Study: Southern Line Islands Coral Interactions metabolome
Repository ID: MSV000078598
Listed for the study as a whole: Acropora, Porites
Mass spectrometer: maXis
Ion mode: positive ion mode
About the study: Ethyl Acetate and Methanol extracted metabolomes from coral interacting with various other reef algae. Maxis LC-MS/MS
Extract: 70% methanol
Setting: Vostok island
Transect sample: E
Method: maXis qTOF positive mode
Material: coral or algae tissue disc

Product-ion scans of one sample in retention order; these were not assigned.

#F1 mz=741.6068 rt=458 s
**Dominant [above 50% of base peak]** 388.245 / 389.245
**Intermediate [15-50%]** 374.302 / 375.306 / 376.318 / 377.317
**Minor [below 15%]** 224.203 / 288.918 / 323.110 / 341.261 / 355.271 / 372.258 / 373.873 / 375.242 / 384.234 / 385.160 / 389.312 / 392.319 / 401.266 / 419.327 / 479.174 / 525.169

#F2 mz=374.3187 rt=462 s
**Dominant [above 50% of base peak]** 104.058 / 141.057 / 143.081 / 165.050 / 189.046 / 197.094 / 221.007 / 234.072 / 251.184 / 257.179 / 260.135 / 267.151 / 289.149 / 297.171 / 313.019
**Intermediate [15-50%]** 115.058 / 183.099 / 185.099 / 238.112 / 242.066 / 271.056 / 311.366

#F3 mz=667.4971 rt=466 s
**Dominant [above 50% of base peak]** 262.175 / 388.246 / 389.247 / 665.347
**Intermediate [15-50%]** 133.088 / 152.067 / 195.117 / 211.090 / 212.138 / 217.112 / 228.111 / 281.720 / 319.226 / 337.156 / 361.269 / 375.293 / 376.305 / 387.280 / 392.305 / 392.993 / 401.298 / 625.398

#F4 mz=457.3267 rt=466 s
**Dominant [above 50% of base peak]** 262.176 / 293.169
**Intermediate [15-50%]** 88.018 / 107.086 / 125.100 / 154.084 / 179.005 / 179.107 / 179.138 / 195.071 / 229.222 / 236.162 / 237.185 / 269.015 / 273.187 / 285.162 / 286.164 / 294.174 / 375.148 / 383.166 / 388.262 / 455.277

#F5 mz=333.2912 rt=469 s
**Dominant [above 50% of base peak]** 224.128
**Minor [below 15%]** 98.860 / 110.058 / 121.099 / 140.114 / 151.004 / 152.051 / 152.104 / 156.097 / 156.979 / 165.122 / 167.028 / 182.117 / 187.079 / 195.092 / 198.177 / 224.176 / 250.150 / 251.179 / 267.168 / 303.197 / 306.218

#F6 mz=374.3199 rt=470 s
**Dominant [above 50% of base peak]** 106.073 / 107.049 / 132.096 / 141.064 / 145.097 / 159.041 / 159.120 / 179.139 / 190.126 / 195.067 / 203.108 / 213.043 / 217.089 / 231.018 / 238.112 / 243.868 / 257.046 / 263.140 / 276.162 / 277.132 / 317.237 / 372.357

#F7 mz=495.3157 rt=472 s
**Dominant [above 50% of base peak]** 139.074 / 185.078 / 383.175 / 433.246 / 434.252 / 435.267 / 493.281
**Intermediate [15-50%]** 133.061 / 179.064 / 199.088 / 225.071 / 235.093 / 237.921 / 243.141 / 278.243 / 311.237 / 323.144 / 384.168 / 412.248 / 417.942 / 433.183 / 436.260

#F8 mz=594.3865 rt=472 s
**Dominant [above 50% of base peak]** 422.209 / 512.351 / 513.364 / 534.338 / 535.344 / 594.394
**Intermediate [15-50%]** 115.073 / 137.109 / 181.078 / 181.127 / 284.153 / 305.277 / 326.093 / 340.213 / 341.206 / 343.157 / 346.843 / 368.917 / 400.227 / 529.314 / 591.399 / 591.438

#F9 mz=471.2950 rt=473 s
**Dominant [above 50% of base peak]** 165.087 / 185.079
**Intermediate [15-50%]** 49.902 / 131.087 / 139.071 / 151.080 / 163.079 / 167.069 / 173.064 / 186.097 / 201.150 / 211.067 / 214.117 / 225.083 / 253.156 / 263.126 / 276.120 / 313.259 / 325.239 / 326.850 / 411.250 / 411.286

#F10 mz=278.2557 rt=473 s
**Dominant [above 50% of base peak]** 151.063
**Intermediate [15-50%]** 97.065 / 123.040 / 123.111 / 133.102 / 139.004 / 141.051 / 144.928 / 149.021 / 151.002 / 151.092 / 153.031 / 156.974 / 159.116 / 167.089 / 169.965 / 198.937 / 212.011 / 223.060 / 234.106 / 261.083 / 262.152

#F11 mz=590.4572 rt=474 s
**Dominant [above 50% of base peak]** 137.108 / 166.128 / 175.135 / 291.216 / 528.328 / 588.347
**Intermediate [15-50%]** 108.086 / 109.087 / 154.060 / 174.820 / 191.176 / 215.173 / 265.168 / 309.227 / 333.278 / 374.315 / 426.312 / 427.820 / 429.794 / 562.380 / 587.396 / 587.426

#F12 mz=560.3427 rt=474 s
**Dominant [above 50% of base peak]** 107.053 / 117.098 / 166.098 / 177.115 / 181.116 / 211.097 / 212.104 / 268.161 / 287.318 / 302.146 / 306.164 / 307.142 / 310.111 / 315.094 / 370.288 / 407.973 / 445.285 / 448.198 / 458.350 / 462.137 / 493.285 / 500.285
